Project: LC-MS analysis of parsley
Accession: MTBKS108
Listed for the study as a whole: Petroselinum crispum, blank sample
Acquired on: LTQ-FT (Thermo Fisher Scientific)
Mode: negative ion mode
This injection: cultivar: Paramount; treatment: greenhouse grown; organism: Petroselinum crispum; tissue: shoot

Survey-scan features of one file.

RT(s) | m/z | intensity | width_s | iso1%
2230 | 713.2303 | 2.8e4 | 19 | 22
2232 | 293.1245 | 6.7e4 | 18 | 11
2232 | 965.7576 | 5.0e4 | 10 | -
2232 | 711.3086 | 3.9e4 | 12 | 30
2232 | 771.2726 | 3.5e4 | 19 | 45
2232 | 1097.3001 | 2.8e4 | 16 | 58
2232 | 1128.3087 | 2.0e4 | 8 | 116
2232 | 843.2574 | 1.9e4 | 21 | 23
2234 | 802.2070 | 3.9e4 | 12 | 72
2234 | 433.2085 | 3.8e4 | 20 | 18
2234 | 497.1515 | 2.1e4 | 19 | -
2236 | 933.2888 | 7.4e4 | 12 | 46
2236 | 1125.3426 | 6.8e4 | 10 | 51
2236 | 531.1839 | 3.4e4 | 12 | -
2236 | 702.1523 | 2.4e4 | 12 | -
2236 | 579.1936 | 2.2e4 | 19 | 29
2236 | 445.1721 | 2.0e4 | 14 | -
2236 | 959.2381 | 2.0e4 | 8 | 51
2236 | 1122.7916 | 1.9e4 | 8 | -
2238 | 1123.3725 | 7.7e4 | 14 | 49
2238 | 339.1665 | 4.6e4 | 17 | 19
2238 | 1147.3740 | 4.1e4 | 13 | 50
2238 | 979.3301 | 2.9e4 | 10 | 44
2238 | 817.2046 | 2.8e4 | 12 | 42
2238 | 1137.3522 | 1.9e4 | 10 | 67
2240 | 373.1506 | 9.1e4 | 6 | -
2240 | 857.1999 | 8.3e4 | 13 | 37
2240 | 497.1879 | 7.9e4 | 15 | 24
2240 | 836.3700 | 3.9e4 | 11 | 35
2240 | 771.1990 | 2.1e4 | 19 | 47
2242 | 539.2350 | 3.8e4 | 11 | 21
2242 | 653.2453 | 3.2e4 | 15 | 43
2242 | 945.4187 | 2.9e4 | 13 | 52
2242 | 1013.3144 | 2.6e4 | 11 | 48
2242 | 755.3344 | 2.1e4 | 15 | 32
2244 | 391.1613 | 2.6e4 | 55 | 23
2244 | 361.1508 | 2.2e4 | 17 | -
2244 | 857.2730 | 1.9e4 | 22 | 48
2245 | 525.2195 | 7.6e4 | 13 | 40
2245 | 1233.3157 | 5.0e4 | 25 | 75
2245 | 479.2139 | 2.9e4 | 11 | 28
2247 | 563.1621 | 2.4e4 | 38 | 31
2247 | 297.0475 | 2.4e4 | 43 | -
2247 | 581.6117 | 2.2e4 | 13 | -
2247 | 679.2821 | 1.7e4 | 48 | 44
2249 | 1101.3668 | 2.3e4 | 29 | 59
2251 | 759.3081 | 3.5e4 | 17 | 38
2251 | 593.1329 | 2.9e4 | 20 | -
2251 | 581.5990 | 2.5e4 | 16 | -
2251 | 527.2350 | 2.4e4 | 23 | -
2251 | 605.1726 | 2.0e4 | 25 | 29
2253 | 533.1517 | 5.1e4 | 29 | -
2253 | 1379.3535 | 4.4e4 | 11 | 61
2253 | 665.3237 | 2.8e4 | 13 | 31
2253 | 1111.3156 | 2.1e4 | 17 | 48
2253 | 473.1091 | 1.9e4 | 15 | -
2256 | 579.2665 | 2.8e4 | 14 | -
2256 | 581.5822 | 2.7e4 | 14 | -
2256 | 413.1091 | 2.0e4 | 21 | -
2256 | 947.2459 | 2.0e4 | 14 | 41
2256 | 515.1410 | 2.0e4 | 25 | -
2258 | 963.3344 | 8.6e4 | 16 | 46
2258 | 487.1461 | 3.0e4 | 25 | -
2258 | 433.1719 | 2.4e4 | 29 | 24
2261 | 993.3823 | 6.7e4 | 22 | 48
2261 | 887.2095 | 2.7e4 | 27 | -
2261 | 1019.3039 | 1.8e4 | 14 | 54
2263 | 755.1825 | 2.8e4 | 13 | 46
2265 | 387.1663 | 7.5e4 | 24 | 19
2265 | 863.3193 | 5.1e4 | 17 | 46
2265 | 1071.3204 | 3.0e4 | 13 | 41
2265 | 477.1042 | 1.8e4 | 13 | -
2267 | 695.1462 | 7.4e4 | 17 | 28
2267 | 609.2038 | 3.9e4 | 25 | 29
2267 | 377.1820 | 3.0e4 | 18 | 17
2267 | 951.4075 | 2.7e4 | 14 | 48
2267 | 526.1647 | 2.0e4 | 17 | -
2267 | 857.3092 | 1.8e4 | 13 | 51
2269 | 540.1661 | 8.9e4 | 14 | 27
2269 | 471.1512 | 4.6e4 | 16 | 27
2269 | 811.3239 | 2.6e4 | 22 | 39
2269 | 563.1985 | 2.0e4 | 14 | 25
2271 | 437.2031 | 2.5e4 | 15 | -
2273 | 969.4184 | 6.8e4 | 22 | 39
2273 | 711.3081 | 5.2e4 | 11 | 32
2273 | 815.2979 | 2.4e4 | 22 | 44
2273 | 665.3026 | 2.3e4 | 11 | 33
2273 | 353.0881 | 1.9e4 | 29 | -
2273 | 405.1769 | 1.8e4 | 13 | -
2275 | 579.2299 | 3.7e4 | 15 | 28
2277 | 637.2716 | 2.1e4 | 18 | 25
2277 | 507.1990 | 1.8e4 | 24 | 28
2278 | 833.3086 | 3.8e4 | 27 | 44
2278 | 435.1877 | 2.4e4 | 14 | -
2278 | 897.3971 | 2.4e4 | 18 | 39
2278 | 385.1144 | 2.2e4 | 36 | -
2278 | 587.1258 | 2.0e4 | 23 | -
2280 | 607.2642 | 4.0e4 | 12 | 27
2280 | 433.2082 | 3.9e4 | 18 | -
2280 | 519.1723 | 3.3e4 | 25 | 21
2280 | 679.2096 | 2.8e4 | 14 | 35
2280 | 755.2402 | 2.3e4 | 14 | -
2280 | 613.8733 | 2.2e4 | 10 | -
2280 | 981.3819 | 1.9e4 | 14 | 59
2282 | 561.2588 | 3.9e4 | 14 | 24
2282 | 1027.4599 | 3.7e4 | 22 | 44
2282 | 799.2090 | 3.6e4 | 13 | 37
2282 | 526.1824 | 3.3e4 | 25 | -
2282 | 885.3602 | 2.2e4 | 19 | 42
2282 | 480.4281 | 2.2e4 | 15 | -
2282 | 725.2141 | 1.9e4 | 18 | 42
2285 | 837.3402 | 9.2e4 | 19 | 46
2285 | 835.3245 | 4.8e4 | 17 | 37
2285 | 401.1394 | 3.9e4 | 19 | -
2285 | 401.1373 | 3.2e4 | 19 | -
2285 | 355.1037 | 2.5e4 | 21 | -
2285 | 695.3130 | 1.9e4 | 15 | 27
2287 | 581.5714 | 3.6e4 | 11 | -
2287 | 791.2438 | 3.4e4 | 13 | 40
2287 | 649.9872 | 3.4e4 | 17 | -
2287 | 613.8801 | 2.6e4 | 15 | -
2287 | 690.6094 | 2.5e4 | 13 | -
2287 | 552.4940 | 2.1e4 | 9 | -
2287 | 447.1398 | 2.1e4 | 13 | -
2287 | 905.3293 | 2.0e4 | 24 | 49
2287 | 841.1340 | 1.7e4 | 79 | -
2289 | 803.2986 | 6.6e4 | 13 | 48
2289 | 577.2145 | 6.0e4 | 17 | 32
2289 | 1251.4566 | 5.1e4 | 13 | 67
2289 | 437.1224 | 3.9e4 | 17 | -
2289 | 875.3556 | 3.5e4 | 21 | 37
2289 | 561.2002 | 2.6e4 | 81 | -
2289 | 889.2974 | 2.5e4 | 19 | 56
2291 | 1159.4097 | 4.9e4 | 13 | 51
2291 | 581.5826 | 3.8e4 | 11 | -
2291 | 464.1413 | 3.7e4 | 21 | -
2291 | 526.1906 | 3.7e4 | 15 | -
2291 | 729.2615 | 3.4e4 | 17 | 39
2291 | 649.9991 | 3.3e4 | 11 | -
2291 | 401.1520 | 2.4e4 | 19 | -
2291 | 736.6627 | 2.3e4 | 23 | -
2291 | 593.2092 | 2.2e4 | 28 | -
2291 | 839.2745 | 2.2e4 | 17 | 37
2291 | 539.2348 | 2.0e4 | 14 | -
2291 | 1015.3877 | 1.9e4 | 15 | -
2293 | 907.3449 | 6.4e4 | 21 | 42
2293 | 883.4169 | 4.3e4 | 12 | 48
2293 | 907.3092 | 3.4e4 | 12 | 43
2293 | 481.2659 | 3.4e4 | 16 | 31
2293 | 447.1436 | 3.3e4 | 10 | -
2293 | 1499.4547 | 2.0e4 | 8 | -
2295 | 1231.3729 | 6.1e4 | 9 | 62
2295 | 1215.3977 | 5.2e4 | 16 | 60
2295 | 985.3568 | 3.8e4 | 16 | 51
2295 | 649.9788 | 3.3e4 | 8 | -
2295 | 526.1767 | 3.0e4 | 17 | -
2295 | 581.5630 | 3.0e4 | 10 | -
2295 | 1157.3579 | 2.9e4 | 16 | 58
2295 | 874.3541 | 2.8e4 | 12 | -
2295 | 613.8701 | 2.5e4 | 8 | -
2295 | 1381.1419 | 2.3e4 | 18 | -
2295 | 1158.4081 | 2.3e4 | 10 | -
2295 | 736.6389 | 2.2e4 | 8 | -
2295 | 623.1633 | 1.9e4 | 24 | -
2295 | 579.2663 | 1.9e4 | 12 | -
2295 | 919.3096 | 1.9e4 | 35 | 45
2295 | 690.6006 | 1.9e4 | 13 | -
2295 | 849.9695 | 1.9e4 | 19 | -
2295 | 839.3185 | 1.8e4 | 18 | 49
2295 | 480.4214 | 1.8e4 | 25 | -
2297 | 763.2488 | 6.4e4 | 14 | 40
2297 | 613.2355 | 3.5e4 | 18 | 32
2297 | 714.2437 | 3.2e4 | 14 | 41
2297 | 371.1714 | 2.3e4 | 18 | -
2297 | 896.2217 | 2.2e4 | 10 | 78
2299 | 861.3038 | 6.4e4 | 14 | 46
2299 | 1050.2562 | 5.9e4 | 12 | -
2299 | 489.1044 | 3.3e4 | 16 | 22
2299 | 911.3038 | 2.4e4 | 12 | 40
2299 | 965.3873 | 1.9e4 | 20 | 50
2301 | 818.3286 | 6.6e4 | 9 | 60
2301 | 695.6484 | 4.2e4 | 12 | -
2301 | 1391.3023 | 4.1e4 | 9 | 62
2301 | 581.5524 | 3.7e4 | 14 | -
2301 | 526.1679 | 3.4e4 | 14 | -
2301 | 649.9662 | 3.2e4 | 16 | -
2301 | 613.8578 | 2.5e4 | 18 | -
2301 | 480.4141 | 2.4e4 | 14 | -
2301 | 879.3870 | 2.3e4 | 11 | 34
2301 | 736.6259 | 2.3e4 | 18 | -
2301 | 1031.2888 | 2.1e4 | 9 | 43
2301 | 690.5881 | 2.1e4 | 22 | -
2301 | 552.4748 | 1.9e4 | 22 | -
2301 | 845.3485 | 1.9e4 | 20 | -
2301 | 1104.9278 | 1.8e4 | 18 | -
2303 | 1213.3836 | 9.4e4 | 11 | 49
2303 | 361.0966 | 6.4e4 | 11 | -
2303 | 872.3382 | 4.3e4 | 11 | 85
2303 | 1233.3520 | 3.9e4 | 11 | 68
2303 | 559.1674 | 3.5e4 | 18 | 25
2303 | 799.3612 | 3.2e4 | 16 | 41
2303 | 973.4502 | 2.7e4 | 14 | 41
2303 | 887.3766 | 2.6e4 | 26 | 53
2303 | 933.3971 | 1.7e4 | 11 | 59
2305 | 771.1987 | 9.3e4 | 16 | 36
2305 | 1135.3730 | 7.9e4 | 12 | 60
2305 | 335.1351 | 3.6e4 | 22 | 17
2305 | 825.3222 | 3.1e4 | 12 | 48
2305 | 680.2023 | 2.9e4 | 10 | 58
2305 | 853.3716 | 2.8e4 | 14 | 59
2305 | 526.1615 | 2.6e4 | 8 | -
2305 | 794.3274 | 2.3e4 | 11 | 60
2305 | 973.3762 | 2.1e4 | 14 | 69
2305 | 563.1414 | 1.9e4 | 16 | -
2305 | 725.1932 | 1.8e4 | 14 | -
2307 | 509.1519 | 7.2e4 | 24 | 18
2307 | 879.3327 | 5.2e4 | 14 | 34
2307 | 923.3775 | 5.1e4 | 16 | 46
2307 | 949.4501 | 3.7e4 | 14 | 45
2307 | 1051.2944 | 2.9e4 | 12 | 47
2307 | 1003.4617 | 2.7e4 | 10 | -
2307 | 1023.4293 | 2.6e4 | 12 | 49
2307 | 775.3606 | 2.5e4 | 12 | -
2307 | 1027.3877 | 2.4e4 | 14 | 65
2307 | 949.3749 | 2.1e4 | 12 | -
2307 | 580.2252 | 2.0e4 | 8 | -
2307 | 899.4137 | 2.0e4 | 18 | -
2307 | 969.4207 | 1.9e4 | 18 | -
2309 | 326.0966 | 8.5e4 | 10 | 11
2309 | 625.1777 | 8.0e4 | 18 | 29
2309 | 977.3879 | 5.5e4 | 14 | 47
2309 | 951.2774 | 4.3e4 | 12 | 44
2309 | 801.3221 | 3.1e4 | 14 | 34
2309 | 953.4238 | 3.0e4 | 12 | 46
2309 | 661.2355 | 3.0e4 | 16 | -
2309 | 875.4131 | 2.7e4 | 14 | 50
2309 | 671.1838 | 2.3e4 | 20 | -
2309 | 925.4504 | 2.2e4 | 8 | 55
2309 | 803.2811 | 1.8e4 | 10 | -
2311 | 899.3771 | 5.9e4 | 14 | 43
2311 | 465.1620 | 3.0e4 | 22 | 44
2311 | 391.1979 | 2.5e4 | 16 | -
2311 | 843.2574 | 2.4e4 | 16 | 31
2311 | 947.4346 | 1.8e4 | 14 | 44
2313 | 517.1569 | 6.3e4 | 24 | 22
2313 | 285.0441 | 1.7e4 | 27 | -
2315 | 761.2877 | 5.4e4 | 16 | 44
2315 | 835.2517 | 3.5e4 | 18 | -
2315 | 537.1830 | 3.0e4 | 14 | 27
2315 | 607.1887 | 2.1e4 | 24 | 28
2317 | 787.3032 | 7.4e4 | 29 | 39
2317 | 526.1942 | 2.3e4 | 8 | -
2317 | 817.2775 | 2.2e4 | 14 | 37
2317 | 611.1449 | 2.2e4 | 27 | 33
2319 | 687.1968 | 6.3e4 | 21 | 27
2319 | 501.1620 | 3.1e4 | 16 | 24
2319 | 803.2979 | 3.0e4 | 21 | 41
2319 | 1185.3172 | 2.7e4 | 12 | 69
2319 | 581.5755 | 2.6e4 | 19 | -
2319 | 649.9948 | 2.4e4 | 21 | -
2319 | 736.6584 | 1.8e4 | 17 | -
2319 | 857.2729 | 1.7e4 | 19 | -
2321 | 763.2665 | 6.5e4 | 14 | 36
2321 | 655.2613 | 6.1e4 | 25 | -
2321 | 833.3088 | 3.8e4 | 25 | -
2321 | 1189.3829 | 2.8e4 | 15 | 60
2321 | 719.2776 | 2.5e4 | 12 | 28
2321 | 526.1878 | 2.4e4 | 19 | -
2321 | 671.2564 | 2.2e4 | 35 | -
2321 | 827.2617 | 1.8e4 | 19 | 46
2323 | 1087.2616 | 5.5e4 | 15 | -
2323 | 1163.3325 | 3.7e4 | 13 | 49
2323 | 495.2088 | 2.9e4 | 19 | -
2323 | 1095.2999 | 2.7e4 | 11 | 85
2323 | 1233.3757 | 2.5e4 | 15 | 58
2323 | 831.2932 | 2.4e4 | 31 | -
2323 | 1169.2858 | 1.8e4 | 19 | -
2325 | 383.1927 | 4.9e4 | 19 | 21
2325 | 561.1255 | 4.2e4 | 17 | 29
2325 | 477.1044 | 2.5e4 | 19 | -
2325 | 725.1804 | 2.3e4 | 17 | -
2325 | 1011.2095 | 2.2e4 | 15 | 53
2325 | 1381.2004 | 1.7e4 | 29 | -
2327 | 1088.2408 | 6.8e4 | 11 | 120
2327 | 1263.3645 | 5.9e4 | 15 | 56
2327 | 1451.8257 | 4.3e4 | 11 | 48
2327 | 526.1826 | 3.1e4 | 25 | -
2327 | 581.5645 | 3.0e4 | 13 | -
2327 | 769.2195 | 2.8e4 | 23 | 35
2327 | 1187.3692 | 2.7e4 | 19 | 67
2327 | 480.4274 | 2.1e4 | 13 | -
2327 | 656.2645 | 2.0e4 | 23 | -
2330 | 1159.3380 | 7.6e4 | 13 | 48
2330 | 433.1721 | 4.1e4 | 17 | 17
2330 | 971.3773 | 2.7e4 | 11 | 49
2330 | 435.1877 | 2.3e4 | 37 | -
2330 | 736.6485 | 2.1e4 | 17 | -
2330 | 567.1934 | 2.1e4 | 19 | 30
2330 | 690.6097 | 2.0e4 | 13 | -
2330 | 613.8823 | 2.0e4 | 29 | -
2330 | 745.2020 | 1.8e4 | 15 | -
2332 | 389.1821 | 3.4e4 | 17 | -
2332 | 557.1882 | 2.5e4 | 23 | -
2332 | 470.1608 | 2.1e4 | 15 | -
2332 | 1421.3145 | 2.1e4 | 11 | 69
2332 | 1022.2499 | 2.0e4 | 13 | -
2332 | 399.1303 | 1.9e4 | 27 | -
2334 | 713.3031 | 7.9e4 | 13 | 36
2334 | 375.1664 | 6.0e4 | 33 | 15
2334 | 363.1663 | 5.7e4 | 8 | -
2334 | 1165.3849 | 5.0e4 | 13 | 72
2334 | 873.3977 | 3.7e4 | 13 | 39
2334 | 1191.4004 | 3.5e4 | 13 | 51
2334 | 821.3810 | 2.0e4 | 15 | 34
2334 | 899.4134 | 2.0e4 | 10 | 41
2334 | 526.1722 | 1.9e4 | 15 | -
2336 | 651.1571 | 8.6e4 | 17 | 32
2336 | 711.2872 | 2.8e4 | 12 | 32
2336 | 1135.3738 | 2.7e4 | 10 | 41
2336 | 581.2093 | 2.6e4 | 19 | 23
2336 | 480.4305 | 1.7e4 | 12 | -
2338 | 465.2346 | 9.2e4 | 14 | 23
2338 | 699.2501 | 4.8e4 | 19 | 31
2338 | 651.2903 | 4.0e4 | 12 | 22
2338 | 827.1882 | 2.3e4 | 12 | -
2338 | 650.0040 | 2.3e4 | 20 | -
2338 | 361.1507 | 2.1e4 | 18 | -
2338 | 871.3814 | 1.8e4 | 17 | -
2338 | 431.1199 | 1.8e4 | 32 | -
2338 | 851.3562 | 1.8e4 | 10 | -
2340 | 683.1467 | 6.6e4 | 21 | 35
2340 | 593.1515 | 3.3e4 | 23 | 26
2340 | 803.3917 | 2.4e4 | 12 | 38
2340 | 605.2854 | 2.1e4 | 12 | -
2340 | 526.2029 | 1.8e4 | 42 | -
2340 | 829.4077 | 1.7e4 | 8 | -
2342 | 619.1882 | 4.0e4 | 21 | 29
2342 | 665.1939 | 3.6e4 | 21 | -
2342 | 1239.4355 | 2.9e4 | 11 | 64
2342 | 419.1021 | 2.6e4 | 16 | -
2342 | 1125.3097 | 2.6e4 | 12 | 44
2344 | 385.1144 | 2.1e4 | 24 | -
2344 | 526.2174 | 2.1e4 | 8 | -
2344 | 1163.3840 | 2.0e4 | 11 | 55
2344 | 1185.3314 | 1.8e4 | 10 | 51
2344 | 493.1930 | 1.7e4 | 13 | -
2346 | 639.1571 | 4.5e4 | 17 | 26
2346 | 845.2141 | 3.5e4 | 11 | 41
2346 | 817.2190 | 3.5e4 | 11 | 44
2348 | 1263.4365 | 2.1e4 | 11 | 79
2348 | 521.1879 | 1.8e4 | 21 | 33
2349 | 463.2188 | 9.2e4 | 13 | 26
2349 | 519.2451 | 3.7e4 | 20 | 28
2349 | 361.1507 | 2.4e4 | 10 | -
2349 | 569.2090 | 2.1e4 | 15 | -
2349 | 827.3916 | 2.0e4 | 13 | 37
2351 | 503.1775 | 6.0e4 | 32 | 19
2351 | 449.1093 | 4.6e4 | 18 | 24
2351 | 551.1776 | 4.4e4 | 17 | 26
2351 | 335.1350 | 4.4e4 | 18 | 17
2351 | 489.1618 | 3.4e4 | 18 | 22
2351 | 431.1562 | 2.3e4 | 18 | 20
2353 | 791.3343 | 4.1e4 | 16 | -
2353 | 517.1565 | 3.0e4 | 22 | 32
2353 | 524.2071 | 1.7e4 | 22 | -
2355 | 563.1620 | 3.4e4 | 18 | 24
2355 | 581.5814 | 2.2e4 | 49 | -
2355 | 793.3500 | 2.1e4 | 12 | 56
2355 | 501.1619 | 2.0e4 | 24 | -
2355 | 495.2086 | 1.7e4 | 20 | 29
2357 | 325.1327 | 2.6e4 | 18 | -
2357 | 460.1287 | 2.4e4 | 12 | -
2357 | 341.1245 | 2.2e4 | 15 | -
2360 | 221.0492 | 8.8e4 | 8 | -
2360 | 563.2348 | 6.2e4 | 17 | 29
2360 | 715.3182 | 6.0e4 | 15 | 32
2360 | 559.2036 | 2.5e4 | 17 | 23
2360 | 805.3132 | 2.0e4 | 15 | 32
2362 | 655.2244 | 9.3e4 | 15 | 27
2362 | 481.2657 | 5.4e4 | 13 | 23
2362 | 789.3182 | 3.4e4 | 25 | 40
2362 | 483.2086 | 2.3e4 | 34 | -
2362 | 895.4179 | 2.2e4 | 15 | 26
2362 | 709.3650 | 2.2e4 | 11 | 42
2362 | 845.2720 | 1.8e4 | 17 | -
2364 | 835.3241 | 5.6e4 | 15 | 38
2364 | 839.3915 | 2.8e4 | 15 | 43
2366 | 1027.3296 | 6.9e4 | 11 | 45
2366 | 591.1933 | 3.9e4 | 34 | 32
2366 | 496.1400 | 3.2e4 | 17 | 20
2366 | 549.1652 | 3.0e4 | 15 | 25
2368 | 1023.2615 | 9.4e4 | 11 | 48
2370 | 729.2640 | 8.1e4 | 21 | 28
2370 | 371.0987 | 2.4e4 | 23 | -
2370 | 1001.2607 | 2.0e4 | 13 | -
2370 | 371.1351 | 1.8e4 | 18 | -
2372 | 1391.3022 | 6.1e4 | 13 | 65
2372 | 1203.3623 | 5.4e4 | 17 | 61
2372 | 447.0936 | 4.1e4 | 15 | 25
2372 | 489.1043 | 3.1e4 | 15 | 32
